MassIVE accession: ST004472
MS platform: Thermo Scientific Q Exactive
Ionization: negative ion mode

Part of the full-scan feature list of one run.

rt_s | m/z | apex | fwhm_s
479 | 186.103 | 3.1e5 | 120
479 | 210.931 | 2.6e5 | 52
479 | 150.886 | 1.2e5 | 52
479 | 252.978 | 9.2e4 | 44
479 | 250.048 | 7.0e4 | 32
479 | 268.801 | 6.9e4 | 39
479 | 210.842 | 6.0e4 | 48
479 | 96.009 | 5.5e4 | 104
479 | 293.028 | 5.1e4 | 42
479 | 310.973 | 5.0e4 | 41
479 | 270.798 | 4.7e4 | 53
479 | 252.045 | 4.5e4 | 32
479 | 297.014 | 4.3e4 | 20
479 | 80.917 | 4.1e4 | 150
481 | 136.863 | 1.7e5 | 83
481 | 157.087 | 1.1e5 | 275
481 | 219.175 | 1.0e5 | 124
481 | 196.073 | 4.4e4 | 77
482 | 112.985 | 1.4e5 | 118
482 | 144.111 | 4.1e4 | 111
484 | 250.145 | 4.7e4 | 121
485 | 235.072 | 2.6e5 | 10
485 | 136.991 | 7.3e4 | 136
485 | 176.983 | 4.5e4 | 20
485 | 253.033 | 4.2e4 | 42
485 | 180.038 | 4.0e4 | 86
485 | 100.040 | 3.9e4 | 107
486 | 250.981 | 2.3e5 | 47
486 | 245.060 | 2.2e5 | 9
486 | 95.980 | 1.1e5 | 87
486 | 96.977 | 6.3e4 | 83
486 | 208.845 | 4.6e4 | 45
486 | 111.025 | 3.8e4 | 91
488 | 311.104 | 5.4e4 | 19
489 | 411.108 | 1.4e5 | 9
489 | 255.089 | 1.3e5 | 9
489 | 435.152 | 1.2e5 | 9
489 | 193.013 | 9.3e4 | 10
489 | 141.070 | 5.5e4 | 41
489 | 413.105 | 4.5e4 | 9
